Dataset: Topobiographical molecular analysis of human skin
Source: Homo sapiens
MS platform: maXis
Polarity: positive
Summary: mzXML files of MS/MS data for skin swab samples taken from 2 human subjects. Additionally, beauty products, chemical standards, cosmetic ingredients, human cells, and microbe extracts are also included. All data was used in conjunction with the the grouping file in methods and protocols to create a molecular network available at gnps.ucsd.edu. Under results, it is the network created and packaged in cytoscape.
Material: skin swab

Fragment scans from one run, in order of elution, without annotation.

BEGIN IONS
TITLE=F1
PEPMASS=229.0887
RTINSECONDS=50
97.966 7
105.033 19
105.940 6
108.024 7
119.950 8
129.953 6
135.948 6
142.972 6
145.931 8
148.037 6
151.039 44
152.985 7
163.942 26
181.949 15
186.954 17
204.964 9
224.044 8
229.086 100
END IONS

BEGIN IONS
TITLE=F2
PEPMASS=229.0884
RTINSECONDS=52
95.049 6
97.993 4
100.111 5
100.930 4
105.034 17
108.021 5
114.971 5
135.948 5
145.929 11
148.982 4
151.039 38
152.044 4
163.938 12
164.943 4
166.076 4
181.950 6
186.955 7
229.085 100
END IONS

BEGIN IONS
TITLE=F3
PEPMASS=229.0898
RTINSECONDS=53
95.050 4
105.033 12
107.081 5
108.038 5
114.970 7
128.950 5
140.063 5
145.931 5
151.040 47
152.044 9
162.964 5
163.940 12
165.042 5
181.949 8
186.958 12
189.067 5
190.980 4
229.087 100
END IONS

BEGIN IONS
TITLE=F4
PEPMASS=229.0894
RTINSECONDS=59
97.990 6
105.033 10
107.025 7
108.021 9
114.971 12
124.048 5
139.964 6
142.965 10
145.927 6
149.058 6
151.039 44
152.040 9
158.967 6
163.940 12
179.094 7
186.954 10
209.151 5
229.087 100
END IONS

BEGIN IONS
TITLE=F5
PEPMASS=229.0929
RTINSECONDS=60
101.939 8
105.033 35
106.037 8
114.970 23
117.934 8
135.119 10
145.930 17
151.039 100
152.046 17
158.964 9
163.940 24
177.064 10
182.994 8
185.994 9
186.953 13
187.958 8
202.765 11
215.019 13
END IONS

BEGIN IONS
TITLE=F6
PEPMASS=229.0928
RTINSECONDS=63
95.047 7
95.089 7
105.033 27
108.023 15
114.969 11
115.073 9
128.951 9
145.932 16
151.040 100
157.998 7
163.938 10
182.986 7
184.965 8
186.956 21
187.969 7
188.939 7
193.940 9
204.963 7
END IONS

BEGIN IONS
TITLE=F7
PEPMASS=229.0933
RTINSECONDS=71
95.050 7
101.938 9
105.034 29
106.040 9
124.954 9
131.976 8
143.994 9
151.039 100
152.040 14
153.091 8
163.939 28
169.874 8
181.951 17
186.954 16
187.916 10
187.965 9
204.971 8
227.165 8
END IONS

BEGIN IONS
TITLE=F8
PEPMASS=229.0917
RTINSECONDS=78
95.049 42
105.034 100
105.934 27
108.020 22
115.979 24
117.936 38
118.944 26
128.954 28
141.088 24
145.926 24
151.039 99
152.043 19
163.944 34
181.948 68
182.137 22
186.958 19
187.954 22
END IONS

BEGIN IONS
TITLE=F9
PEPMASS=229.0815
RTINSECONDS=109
95.050 5
100.113 5
105.032 12
108.020 9
114.973 9
131.976 5
144.002 5
145.954 5
146.939 5
151.040 40
152.040 5
163.938 9
167.980 6
181.951 5
186.959 8
211.139 5
213.114 5
229.085 100
END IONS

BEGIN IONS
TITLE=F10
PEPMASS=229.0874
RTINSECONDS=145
96.965 7
105.034 12
116.007 7
128.951 8
142.970 5
145.931 6
151.039 32
153.041 6
163.942 8
175.960 6
186.956 9
187.965 7
189.103 6
204.050 8
209.082 6
215.031 5
227.132 5
229.086 100
END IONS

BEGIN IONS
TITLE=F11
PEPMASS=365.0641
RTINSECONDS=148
194.025 100
194.112 6
195.029 15
196.023 9
212.043 12
213.038 5
218.039 6
228.000 6
233.077 5
246.011 7
251.086 5
253.141 6
262.050 6
286.041 5
324.015 5
332.995 6
339.213 5
363.212 5
END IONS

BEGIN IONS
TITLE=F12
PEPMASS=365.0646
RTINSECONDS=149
194.025 100
195.028 12
212.035 17
264.021 3
286.038 6
295.043 2
363.208 2
END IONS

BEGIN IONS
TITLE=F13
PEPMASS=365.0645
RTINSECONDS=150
189.125 3
194.024 100
195.026 10
196.020 5
197.030 2
208.852 3
212.037 10
213.047 4
218.038 6
228.107 3
233.058 3
251.095 3
264.027 4
265.028 5
277.033 4
305.006 2
345.093 3
END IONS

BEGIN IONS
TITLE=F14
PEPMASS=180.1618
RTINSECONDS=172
101.096 7
104.027 8
107.070 34
109.069 8
119.053 8
121.068 7
126.038 9
127.044 8
134.974 8
145.117 8
153.072 10
154.072 10
159.967 9
161.072 8
163.029 12
163.133 100
164.137 13
167.987 7
END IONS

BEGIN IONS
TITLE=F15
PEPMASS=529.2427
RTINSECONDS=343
119.057 7
135.080 36
136.086 8
155.017 16
173.018 8
173.096 100
174.101 18
184.047 12
191.108 59
192.103 8
209.122 7
210.086 9
228.070 11
277.129 8
362.142 51
363.146 32
482.997 9
519.536 7
END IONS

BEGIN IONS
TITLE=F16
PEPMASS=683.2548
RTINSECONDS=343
104.058 4
107.052 4
135.081 17
146.077 4
155.017 33
156.017 4
161.094 4
162.105 4
173.095 5
184.040 8
228.071 17
362.143 100
363.037 4
363.145 33
364.140 13
365.144 7
367.898 4
512.236 6
END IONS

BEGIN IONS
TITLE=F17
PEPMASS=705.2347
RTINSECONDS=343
137.086 5
155.013 7
173.097 6
214.093 5
227.999 5
228.068 5
228.110 5
362.147 16
363.144 13
364.137 9
598.650 5
644.013 5
684.227 6
684.295 5
685.247 11
697.958 6
702.716 10
705.228 100
END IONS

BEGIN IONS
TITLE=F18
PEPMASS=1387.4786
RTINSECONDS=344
228.068 5
362.141 13
363.144 7
364.144 2
684.241 4
700.264 9
701.276 4
702.275 3
703.268 2
705.228 100
706.229 39
707.226 13
708.227 5
709.224 3
1387.481 5
END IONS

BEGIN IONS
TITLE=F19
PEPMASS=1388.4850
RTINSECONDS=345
228.071 3
229.069 2
362.142 5
363.141 2
364.142 3
365.148 2
700.270 4
701.273 2
702.268 4
705.227 100
706.076 3
706.230 37
707.226 15
708.224 7
709.226 3
1052.305 2
1185.314 2
1388.482 4
END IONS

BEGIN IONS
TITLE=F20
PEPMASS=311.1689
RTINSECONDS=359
97.962 5
97.994 6
107.049 10
118.076 6
135.045 100
136.048 12
141.050 6
153.091 7
161.095 41
162.098 9
166.994 6
182.094 7
236.947 7
253.099 6
273.888 7
309.127 6
309.288 6
311.166 32
END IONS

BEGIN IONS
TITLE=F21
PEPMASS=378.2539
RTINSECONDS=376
111.009 6
129.019 27
157.015 9
185.081 100
186.085 17
187.075 6
203.094 13
206.145 6
213.075 10
259.155 42
259.186 8
260.162 11
262.159 6
287.148 10
305.152 7
321.846 6
361.219 6
375.368 6
END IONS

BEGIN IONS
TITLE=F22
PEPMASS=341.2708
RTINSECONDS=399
98.989 41
105.032 48
163.074 100
186.936 54
186.977 54
279.198 41
286.891 57
299.157 76
339.088 43
END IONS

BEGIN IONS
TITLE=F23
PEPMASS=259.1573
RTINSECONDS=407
98.982 6
110.975 7
111.007 35
111.975 7
113.029 6
129.018 100
130.022 11
131.019 6
147.030 6
149.049 6
173.003 6
185.080 24
186.990 6
216.973 10
223.007 6
225.052 7
241.004 7
243.061 7
END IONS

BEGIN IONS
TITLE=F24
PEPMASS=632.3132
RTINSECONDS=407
220.991 11
249.028 21
250.025 22
277.056 36
305.089 21
306.087 12
333.125 18
362.154 10
410.188 29
410.688 18
429.699 12
430.197 24
430.695 18
431.191 100
431.695 44
432.195 42
432.694 23
433.188 17
END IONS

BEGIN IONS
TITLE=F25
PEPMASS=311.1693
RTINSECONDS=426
105.072 17
135.043 59
136.052 19
146.075 30
151.110 16
154.892 16
161.095 100
177.008 16
177.059 15
177.930 16
182.086 16
210.885 17
231.933 20
239.121 16
255.100 16
271.272 16
289.967 16
309.199 16
END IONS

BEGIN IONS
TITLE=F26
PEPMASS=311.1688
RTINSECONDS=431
105.034 8
105.070 19
115.063 7
118.074 16
125.060 14
127.149 7
131.048 13
135.043 86
146.073 8
148.112 9
161.096 100
162.099 14
177.056 33
183.217 7
217.760 8
255.104 14
309.130 23
309.253 8
END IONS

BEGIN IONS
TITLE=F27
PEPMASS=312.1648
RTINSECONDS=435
103.056 12
105.069 29
107.051 19
117.069 13
118.076 25
131.046 13
135.044 100
146.071 37
161.097 82
162.100 23
163.099 14
177.054 23
187.078 12
255.100 21
END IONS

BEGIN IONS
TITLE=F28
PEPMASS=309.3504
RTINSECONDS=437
93.072 38
94.041 44
131.085 48
135.045 100
141.164 36
146.070 61
155.179 31
161.094 89
162.099 23
177.055 44
202.907 38
238.093 31
254.087 33
255.098 22
263.241 31
307.190 20
END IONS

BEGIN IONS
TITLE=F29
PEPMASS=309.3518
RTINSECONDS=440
135.046 43
161.096 100
174.082 19
177.048 19
183.205 16
211.249 17
242.850 18
253.248 17
255.101 11
261.938 15
296.196 22
END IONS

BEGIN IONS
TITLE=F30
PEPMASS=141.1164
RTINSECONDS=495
98.071 5
112.088 30
113.090 5
139.112 6
141.114 100
END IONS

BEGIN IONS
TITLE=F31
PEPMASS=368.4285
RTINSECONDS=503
127.147 7
147.112 8
161.125 8
205.187 7
214.970 8
285.868 7
324.814 8
329.716 7
330.887 7
366.142 11
366.348 8
368.423 100
END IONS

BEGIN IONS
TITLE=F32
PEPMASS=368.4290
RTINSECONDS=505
145.966 5
149.128 6
184.120 5
216.925 6
239.894 5
243.222 6
285.825 5
368.427 100
END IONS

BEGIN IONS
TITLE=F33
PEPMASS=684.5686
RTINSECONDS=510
109.036 8
127.147 7
133.087 8
155.016 7
177.122 11
202.865 7
231.201 8
254.293 6
291.221 8
309.199 7
311.299 7
343.220 6
351.852 6
385.375 7
415.250 7
471.790 8
667.540 45
684.561 100
END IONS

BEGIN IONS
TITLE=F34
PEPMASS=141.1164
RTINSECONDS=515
98.080 8
102.953 7
112.088 40
113.088 5
116.970 13
118.964 7
124.963 6
141.113 100
END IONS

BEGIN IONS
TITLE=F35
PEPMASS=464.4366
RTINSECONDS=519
107.071 13
109.028 6
125.937 5
127.147 5
134.090 5
135.101 6
177.112 13
190.163 6
195.122 35
215.944 5
239.144 7
341.338 7
352.848 5
359.353 5
381.141 5
431.801 6
447.404 100
448.408 31
END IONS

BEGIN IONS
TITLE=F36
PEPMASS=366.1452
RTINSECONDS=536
158.964 81
217.194 85
320.862 62
334.317 100
END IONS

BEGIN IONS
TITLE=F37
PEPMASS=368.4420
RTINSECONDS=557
180.111 91
229.825 100
237.970 91
244.094 91
324.334 91
366.137 76
END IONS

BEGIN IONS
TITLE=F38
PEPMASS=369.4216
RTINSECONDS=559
137.133 12
187.156 10
284.818 8
320.130 10
367.134 8
369.426 100
END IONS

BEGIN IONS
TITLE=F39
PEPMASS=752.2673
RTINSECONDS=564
135.062 32
149.043 12
193.053 11
194.055 10
195.078 9
197.076 11
211.062 24
215.090 20
285.005 9
326.967 12
347.969 10
645.182 25
646.182 17
647.183 9
657.183 100
658.188 73
659.181 62
660.186 23
END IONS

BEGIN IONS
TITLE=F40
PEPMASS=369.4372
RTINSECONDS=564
107.970 92
214.958 100
324.327 80
366.713 60
367.152 84
367.330 76
END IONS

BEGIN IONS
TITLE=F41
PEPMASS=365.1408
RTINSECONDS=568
107.967 100
129.994 77
151.095 66
158.961 54
251.164 54
321.226 71
325.133 63
347.274 60
END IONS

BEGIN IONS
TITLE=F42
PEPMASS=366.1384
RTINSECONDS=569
151.095 22
197.221 28
197.978 24
243.091 20
347.324 24
366.136 100
END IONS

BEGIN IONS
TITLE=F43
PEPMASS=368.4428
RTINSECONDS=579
147.117 53
325.083 53
366.140 100
END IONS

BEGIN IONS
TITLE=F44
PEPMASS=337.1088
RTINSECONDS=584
191.184 6
291.154 7
335.212 6
337.106 100
END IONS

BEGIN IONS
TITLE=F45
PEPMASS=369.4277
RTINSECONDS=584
105.072 26
147.117 49
159.125 27
243.204 21
285.281 21
367.142 24
369.431 100
END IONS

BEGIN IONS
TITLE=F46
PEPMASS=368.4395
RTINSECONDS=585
129.989 36
184.890 55
225.133 38
284.811 43
289.183 36
366.142 100
366.284 27
END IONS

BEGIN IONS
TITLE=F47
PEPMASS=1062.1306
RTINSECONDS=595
112.086 11
141.113 100
142.116 14
143.117 6
198.939 7
214.920 6
227.207 11
282.901 6
362.938 6
445.811 7
466.849 6
655.276 6
662.482 6
776.738 6
870.044 9
940.198 7
955.027 6
END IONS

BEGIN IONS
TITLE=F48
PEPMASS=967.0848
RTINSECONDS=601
112.898 8
200.870 8
238.968 8
245.937 8
266.964 7
267.260 8
282.883 8
289.913 8
454.899 8
472.144 10
585.097 10
670.567 9
677.980 11
789.989 17
811.257 8
922.008 100
923.010 26
924.013 13
END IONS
